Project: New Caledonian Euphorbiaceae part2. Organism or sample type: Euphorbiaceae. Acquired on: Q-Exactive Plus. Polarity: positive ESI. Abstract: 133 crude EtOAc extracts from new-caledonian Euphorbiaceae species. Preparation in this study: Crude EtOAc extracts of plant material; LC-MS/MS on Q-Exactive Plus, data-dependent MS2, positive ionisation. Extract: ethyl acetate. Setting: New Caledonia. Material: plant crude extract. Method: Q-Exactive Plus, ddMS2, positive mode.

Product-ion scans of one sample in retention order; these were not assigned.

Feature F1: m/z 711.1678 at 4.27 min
-----
591.1130|1000
367.0792|886
343.0666|466
592.1140|120
612.9968|66
542.1735|65
492.1797|65
229.0861|64
439.8035|58
159.9595|57
277.9961|56
85.9857|53
-----

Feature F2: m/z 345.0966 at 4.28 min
-----
167.0338|1000
229.0858|906
163.0388|581
257.0805|559
285.0754|226
107.0494|130
230.0888|62
168.0374|48
209.0444|41
-----

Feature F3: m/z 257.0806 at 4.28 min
-----
229.0858|1000
163.0388|703
230.0891|264
164.0422|112
257.0805|85
-----

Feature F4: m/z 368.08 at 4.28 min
-----
343.0752|1000
345.0548|332
183.1860|125
-----

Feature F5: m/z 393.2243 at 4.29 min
-----
393.2244|1000
333.2022|289
366.9881|275
195.0990|269
384.9989|195
149.0236|159
235.1305|84
221.1142|77
150.0262|57
230.2299|51
168.9416|44
257.0806|41
253.1290|38
86.0197|35
57.0562|35
-----

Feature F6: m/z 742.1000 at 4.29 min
-----
622.0551|1000
357.0052|571
623.0596|222
594.0600|221
505.0214|160
375.0159|135
640.0654|120
612.0705|117
583.0680|114
639.0577|108
611.0647|94
398.0073|93
579.0376|71
356.0085|43
338.9919|43
374.0164|40
-----

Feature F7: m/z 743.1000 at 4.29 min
-----
357.0058|1000
622.0560|709
623.0601|533
375.0161|224
594.0611|192
505.0218|160
358.0111|153
595.0662|129
612.0726|117
640.0664|106
398.0085|96
583.0695|80
611.0639|77
639.0594|69
338.9944|65
624.0624|61
506.0279|59
229.0859|57
-----

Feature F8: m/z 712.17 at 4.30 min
-----
593.1028|1000
565.1076|341
387.0665|158
591.1140|95
367.0789|69
592.1100|62
343.0673|62
491.0908|52
369.0539|41
-----

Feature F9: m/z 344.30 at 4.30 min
-----
167.0340|1000
229.0861|939
257.0809|608
163.0391|556
285.0760|182
240.2319|177
107.0496|109
209.0446|61
241.2359|52
-----

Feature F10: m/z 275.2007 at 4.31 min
-----
133.1013|1000
105.0703|939
275.2006|892
119.0858|802
147.1169|714
91.0547|426
93.0704|387
81.0705|380
107.0857|376
95.0859|327
88.0763|324
145.1011|305
106.0865|293
256.2638|274
69.0705|270
159.1169|265
131.0858|263
67.0549|258
-----

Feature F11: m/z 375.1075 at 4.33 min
-----
167.0339|1000
259.0964|479
163.0389|344
287.0914|236
315.0862|105
137.0597|76
209.0445|67
300.0627|49
260.0992|42
255.0651|40
-----

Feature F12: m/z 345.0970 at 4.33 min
-----
167.0339|1000
229.0859|842
257.0808|572
163.0389|567
285.0755|229
107.0495|121
230.0894|49
-----

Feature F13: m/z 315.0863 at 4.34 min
-----
259.0964|1000
163.0389|691
315.0860|371
300.0624|251
287.0912|186
283.0600|139
167.0339|125
255.0651|111
217.0495|107
227.0698|61
260.0999|60
165.1271|53
-----

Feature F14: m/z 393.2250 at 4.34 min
-----
393.2240|1000
333.2025|525
221.1145|242
149.0233|226
150.0270|206
315.1843|61
253.1284|53
239.1126|47
60.0317|37
135.9576|36
-----

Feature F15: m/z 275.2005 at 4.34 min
-----
133.1012|1000
105.0702|816
119.0857|710
91.0546|510
275.2004|507
147.1168|465
81.0704|418
93.0703|306
107.0858|291
95.0859|283
67.0549|280
79.0548|256
145.1011|230
161.1326|217
55.0549|211
69.0704|200
131.0856|199
159.1168|198
-----

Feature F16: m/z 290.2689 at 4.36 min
-----
242.2476|1000
290.2684|908
122.0811|216
74.0606|191
58.0658|119
56.0501|115
88.0759|110
119.0854|101
57.0705|100
81.0702|85
118.0865|84
135.0802|73
71.0861|72
243.2507|42
147.0800|40
-----

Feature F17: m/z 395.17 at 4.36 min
-----
98.0968|1000
311.1167|466
182.1540|159
335.2188|70
312.1207|43
-----

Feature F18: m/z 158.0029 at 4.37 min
-----
106.9922|1000
125.0025|969
97.0079|304
78.9975|199
128.9507|195
115.9642|177
55.9351|143
135.9453|93
117.9595|86
74.9380|75
146.9612|45
102.0917|42
-----

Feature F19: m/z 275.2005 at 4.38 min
-----
133.1011|1000
119.0856|795
105.0701|778
275.2000|730
147.1167|672
91.0546|495
81.0703|408
93.0702|312
95.0858|297
107.0857|288
131.0854|266
145.1010|262
67.0548|239
159.1168|237
69.0705|226
79.0547|209
121.1013|193
55.0549|169
-----

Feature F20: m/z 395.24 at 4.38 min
-----
98.0967|1000
311.1167|515
335.2178|179
182.1536|137
235.1302|114
395.2400|48
-----

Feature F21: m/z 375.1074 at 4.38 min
-----
167.0337|1000
259.0959|809
163.0387|508
287.0909|390
315.0853|130
137.0598|102
217.0495|86
209.0443|74
255.0642|61
149.0594|49
260.0992|47
300.0623|44
168.0371|41
-----

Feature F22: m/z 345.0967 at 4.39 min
-----
167.0337|1000
229.0856|911
257.0803|577
163.0388|542
285.0754|208
107.0493|124
241.2346|99
209.0444|68
230.0892|65
226.2165|55
-----

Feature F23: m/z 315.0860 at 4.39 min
-----
259.0961|1000
163.0388|634
315.0858|620
300.0623|293
217.0494|242
287.0908|143
167.0335|140
227.0701|102
255.0643|99
283.0594|98
260.1002|67
149.0595|45
285.0745|42
-----

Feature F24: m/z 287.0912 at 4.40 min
-----
167.0337|1000
147.0439|698
259.0961|697
287.0908|492
163.0388|491
241.1583|160
187.1116|103
260.0989|57
-----

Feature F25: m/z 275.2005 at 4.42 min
-----
133.1011|1000
93.0702|942
105.0701|906
107.0857|815
119.0856|811
81.0703|788
147.1167|786
95.0858|650
275.2000|606
79.0547|591
91.0546|578
173.1324|574
121.1012|564
235.1687|543
67.0548|510
55.0549|507
135.1167|474
69.0704|421
-----

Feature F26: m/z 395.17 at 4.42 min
-----
98.0967|1000
311.1164|460
335.2188|295
182.1537|184
235.1299|146
-----

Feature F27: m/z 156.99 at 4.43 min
-----
115.9641|1000
125.0025|796
106.9921|715
74.9380|305
97.0079|252
133.9745|161
78.9974|133
92.9483|96
-----

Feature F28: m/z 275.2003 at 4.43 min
-----
133.1011|1000
275.2000|979
119.0856|882
105.0700|848
147.1166|716
91.0546|492
107.0857|444
81.0703|378
159.1168|357
67.0547|355
131.0854|355
93.0701|353
95.0857|337
173.1324|332
145.1010|321
55.0550|288
121.1011|275
149.0959|255
-----

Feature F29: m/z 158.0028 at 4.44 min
-----
125.0025|1000
106.9921|979
97.0079|299
115.9642|217
78.9974|190
128.9507|161
55.9350|134
117.9595|106
74.9380|79
135.9452|77
146.9611|51
133.9744|42
-----

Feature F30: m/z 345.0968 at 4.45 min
-----
167.0336|1000
229.0856|824
257.0804|562
163.0386|496
285.0767|177
241.2343|149
107.0494|110
226.2155|108
-----

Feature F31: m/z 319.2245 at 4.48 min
-----
319.2237|1000
121.1016|67
105.0703|57
149.0959|55
57.0704|54
151.9553|54
93.0702|53
97.0651|53
195.8938|50
61.0115|46
109.0648|46
58.0062|45
85.0098|43
-----

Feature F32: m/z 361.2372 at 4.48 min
-----
255.2104|1000
147.1167|428
121.1013|255
107.0857|212
109.1015|179
133.1013|166
199.1477|165
283.2053|162
119.0856|152
95.0859|148
159.1166|148
105.0701|141
161.1327|139
145.1013|127
173.1326|115
81.0704|113
301.2156|111
63.9398|100
-----

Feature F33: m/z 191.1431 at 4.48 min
-----
107.0858|1000
191.1428|963
121.1012|887
109.1014|854
173.1324|749
131.0855|553
133.1012|517
71.0497|496
147.1168|418
105.0702|329
149.1326|296
135.0803|284
85.0652|275
123.0804|263
97.0650|208
93.0702|207
145.1010|204
67.0547|200
-----

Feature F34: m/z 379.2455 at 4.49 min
-----
379.2454|1000
93.0705|62
337.1995|61
147.1176|55
316.8311|46
-----

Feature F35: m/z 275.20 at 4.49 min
-----
275.2003|1000
133.1012|893
105.0702|800
147.1168|787
119.0857|682
91.0546|427
145.1010|362
93.0703|357
81.0705|329
107.0858|321
159.1166|320
95.0859|313
161.1323|295
131.0855|281
69.0705|252
67.0548|251
79.0547|242
55.0550|211
-----

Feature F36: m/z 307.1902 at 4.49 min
-----
111.0443|1000
83.0497|707
57.0343|183
81.0704|167
67.0549|146
93.0704|130
55.0550|126
95.0859|112
119.0855|112
107.0495|109
91.0546|89
133.1013|89
135.0804|87
79.0547|85
145.1012|84
147.0803|84
105.0704|83
131.0853|82
-----

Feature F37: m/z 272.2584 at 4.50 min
-----
272.2581|1000
104.0709|597
58.0658|372
57.0706|152
71.0861|109
85.1017|54
135.0807|25
-----

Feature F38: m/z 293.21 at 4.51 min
-----
151.1117|1000
71.0861|783
177.1273|553
93.0703|548
163.1116|499
81.0704|460
95.0858|460
99.0807|415
161.0959|374
67.0549|365
91.0546|343
107.0858|331
83.0861|322
133.1010|312
79.0548|307
69.0705|307
119.0855|300
95.0495|284
-----

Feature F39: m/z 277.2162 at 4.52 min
-----
93.0703|1000
107.0858|689
121.1013|611
81.0704|589
135.1169|562
95.0859|477
79.0547|465
67.0548|415
149.1325|389
277.2166|298
133.1013|291
109.1015|262
119.0858|261
69.0705|258
105.0702|229
55.0549|228
83.0860|226
147.1168|226
-----

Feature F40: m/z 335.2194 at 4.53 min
-----
335.2191|1000
265.1652|135
60.0451|66
119.0855|57
81.0703|57
247.1538|49
133.1013|46
109.1015|44
271.8367|42
144.1029|38
-----

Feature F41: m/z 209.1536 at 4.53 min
-----
133.1013|1000
151.1116|966
107.0857|499
117.9597|473
203.9381|425
109.1014|423
173.1324|416
85.0653|397
109.0649|380
93.0703|370
149.1326|326
95.0858|291
209.1534|289
121.1015|231
186.9273|231
185.9282|221
131.0856|217
81.0704|195
-----

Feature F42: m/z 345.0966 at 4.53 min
-----
167.0339|1000
229.0856|853
257.0807|501
163.0391|455
345.0964|319
330.0733|241
312.0617|194
285.0754|192
329.0654|164
241.2353|151
107.0492|120
226.2157|87
281.0448|85
287.0550|81
315.0501|50
230.0903|44
-----

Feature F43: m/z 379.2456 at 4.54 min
-----
379.2459|1000
337.1966|66
81.0702|41
355.2046|33
107.0857|30
109.1016|30
121.1355|29
309.1715|29
119.0858|29
67.0547|28
199.2318|27
95.0503|27
121.1012|26
100.0083|26
-----

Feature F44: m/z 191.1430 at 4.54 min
-----
133.1012|1000
191.1427|792
107.0857|693
173.1323|658
121.1013|649
109.1014|543
131.0855|485
149.1323|351
105.0701|332
135.0804|298
147.1167|298
71.0497|282
105.9632|219
145.1011|213
93.0702|161
123.0804|160
149.0960|151
163.0277|147
-----

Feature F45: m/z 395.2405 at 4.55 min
-----
98.0968|1000
311.1171|531
395.2400|426
335.2189|254
195.0993|232
182.1537|175
221.1149|67
57.0705|49
312.1199|47
-----

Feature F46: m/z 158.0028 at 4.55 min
-----
125.0026|1000
106.9922|999
97.0079|313
78.9975|210
115.9642|190
128.9508|163
55.9351|129
117.9596|87
74.9381|83
135.9453|76
102.0916|45
-----

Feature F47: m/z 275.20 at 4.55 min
-----
133.1013|1000
275.2003|983
147.1169|833
105.0701|822
119.0856|776
91.0546|566
93.0702|479
81.0703|470
95.0859|421
145.1013|370
107.0857|364
67.0548|363
131.0854|339
79.0546|326
55.0549|269
159.1166|254
257.1900|253
161.1321|236
-----

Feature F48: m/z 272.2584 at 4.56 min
-----
272.2581|1000
104.0709|521
100.0760|330
58.0658|253
57.0706|148
71.0860|97
85.1015|56
95.0860|40
254.2481|39
-----

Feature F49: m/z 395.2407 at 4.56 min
-----
98.0968|1000
395.2398|437
311.1170|340
335.2181|286
312.1200|219
195.0991|177
182.1537|149
355.2061|148
99.1002|106
336.2183|96
221.1147|83
-----

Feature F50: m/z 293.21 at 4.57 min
-----
151.1116|1000
95.0495|290
95.0859|171
81.0703|128
71.0860|120
93.0702|110
107.0858|109
67.0549|107
163.1116|107
79.0547|97
119.0854|93
177.1273|90
133.1012|84
55.0549|79
121.1015|78
91.0546|76
159.1168|70
105.0700|66
-----

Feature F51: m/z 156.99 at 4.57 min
-----
115.9642|1000
125.0025|801
106.9922|716
74.9380|321
97.0079|249
133.9745|163
78.9975|136
92.9484|108
126.9554|40
-----

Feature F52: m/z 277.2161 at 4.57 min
-----
93.0702|1000
107.0858|718
81.0704|659
135.1167|628
121.1013|615
95.0859|527
67.0548|431
79.0546|426
69.0705|397
277.2160|339
133.1011|330
55.0550|303
111.0806|303
109.1013|291
83.0860|284
149.1324|276
119.0857|273
105.0701|261
-----

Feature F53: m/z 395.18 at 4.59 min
-----
98.0967|1000
311.1168|521
182.1539|185
63.9421|161
195.0987|140
335.2196|63
-----

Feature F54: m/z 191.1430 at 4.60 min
-----
135.0803|1000
123.0804|703
191.1427|625
173.1323|568
121.1012|491
107.0858|458
131.0854|392
71.0497|383
133.1011|362
109.1013|355
147.1168|211
105.0702|183
95.0857|153
105.9631|150
149.1324|147
97.0650|145
109.0650|141
145.1012|133
-----

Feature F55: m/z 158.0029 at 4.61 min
-----
125.0025|1000
106.9922|937
97.0079|291
115.9642|214
78.9975|185
128.9507|133
55.9351|115
117.9596|102
74.9380|87
135.9452|73
-----

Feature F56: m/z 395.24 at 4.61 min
-----
98.0967|1000
311.1167|540
182.1539|161
195.0988|59
335.2173|45
-----

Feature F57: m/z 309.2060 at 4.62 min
-----
113.0599|1000
85.0652|222
95.0496|220
135.0801|185
57.0341|150
67.0548|121
109.0651|110
81.0702|73
93.0704|46
107.0857|40
-----

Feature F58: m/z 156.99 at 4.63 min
-----
115.9642|1000
125.0025|754
106.9921|653
74.9380|302
97.0079|234
133.9745|189
78.9975|122
92.9484|99
-----

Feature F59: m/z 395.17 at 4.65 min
-----
98.0967|1000
311.1169|498
182.1538|167
312.1206|40
-----

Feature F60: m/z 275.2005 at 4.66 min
-----
133.1012|1000
105.0702|952
119.0857|944
275.2005|922
147.1168|812
91.0546|541
81.0703|474
107.0859|406
93.0703|376
159.1168|369
95.0859|361
145.1013|325
67.0548|320
131.0855|289
121.1014|285
173.1323|267
69.0705|261
161.1323|253
-----

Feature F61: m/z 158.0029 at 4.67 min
-----
106.9923|1000
125.0027|971
97.0080|313
115.9643|221
78.9976|208
128.9509|140
55.9351|114
117.9597|108
74.9381|90
135.9454|76
102.0917|42
146.9613|41
-----

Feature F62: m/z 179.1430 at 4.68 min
-----
179.1430|1000
161.1324|780
81.0704|665
95.0860|548
119.0857|315
133.1012|249
67.0549|225
135.1169|219
105.0702|205
93.0703|202
91.0547|153
79.0548|127
121.1014|124
97.0653|123
107.0859|117
174.9850|115
134.9562|110
99.0809|101
-----

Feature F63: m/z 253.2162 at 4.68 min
-----
69.0705|1000
83.0860|696
95.0859|683
81.0704|628
97.1015|579
109.1014|410
55.0549|406
133.1013|326
67.0548|319
121.1013|299
135.1169|279
147.1167|254
119.0857|225
107.0858|224
93.0704|217
161.1324|215
123.1169|188
57.0706|186
-----

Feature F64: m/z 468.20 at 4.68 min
-----
105.0338|1000
224.1069|394
407.1728|360
408.1756|255
468.1969|228
225.1099|112
63.9743|108
106.0371|107
385.1911|84
274.0837|61
386.1956|49
117.0701|47
264.1378|47
-----

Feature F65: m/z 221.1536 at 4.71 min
-----
221.1535|1000
161.1324|538
133.1012|175
151.0753|109
174.9847|109
85.0289|95
179.1432|90
121.1011|90
203.1431|71
137.1328|69
81.0705|68
145.1010|67
185.1326|65
95.0861|63
163.1115|61
105.0700|55
119.0857|54
93.0701|51
-----

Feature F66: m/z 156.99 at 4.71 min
-----
115.9643|1000
125.0026|723
106.9922|609
74.9381|333
97.0080|223
133.9746|189
78.9975|112
92.9485|108
-----

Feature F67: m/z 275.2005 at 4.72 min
-----
133.1011|1000
105.0701|871
119.0856|848
147.1167|635
275.1998|526
91.0546|522
81.0703|462
93.0702|421
67.0548|378
107.0858|355
95.0858|346
145.1011|293
121.1013|272
135.1169|266
63.8890|254
69.0705|247
79.0547|239
159.1167|222
-----

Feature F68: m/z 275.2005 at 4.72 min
-----
133.1012|1000
105.0702|792
119.0857|777
275.2003|737
147.1167|586
91.0546|458
81.0704|422
93.0703|354
107.0857|297
145.1011|291
95.0859|285
67.0549|274
131.0856|229
79.0547|227
69.0705|224
159.1166|218
55.0549|199
121.1014|197
-----

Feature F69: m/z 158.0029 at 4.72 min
-----
125.0026|1000
106.9922|919
97.0079|317
115.9642|236
78.9975|180
128.9508|133
55.9351|116
117.9597|115
74.9381|93
135.9453|64
133.9746|46
-----

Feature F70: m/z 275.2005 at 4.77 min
-----
133.1012|1000
105.0702|785
119.0857|771
147.1167|626
275.2002|580
91.0546|555
81.0704|531
93.0702|443
95.0859|416
107.0858|405
79.0547|329
67.0548|321
121.1012|303
69.0705|289
145.1012|281
55.0550|270
131.0855|240
134.1045|187
-----

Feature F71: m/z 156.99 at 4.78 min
-----
115.9643|1000
125.0026|682
106.9922|603
74.9381|285
97.0079|216
133.9747|177
78.9976|114
92.9485|91
-----

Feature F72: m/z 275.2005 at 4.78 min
-----
133.1012|1000
275.2003|839
119.0857|812
105.0702|780
147.1168|621
91.0546|508
81.0703|411
93.0703|367
107.0858|318
131.0855|292
67.0548|276
95.0859|274
145.1012|263
159.1168|248
79.0547|240
161.1324|226
69.0705|211
121.1012|190
-----

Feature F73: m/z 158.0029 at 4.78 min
-----
125.0026|1000
106.9922|949
97.0079|299
115.9643|251
78.9975|172
128.9508|133
117.9596|122
55.9351|97
74.9381|97
135.9453|62
133.9747|42
146.9612|40
-----

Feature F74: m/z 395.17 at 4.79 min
-----
98.0968|1000
311.1169|466
182.1539|152
-----
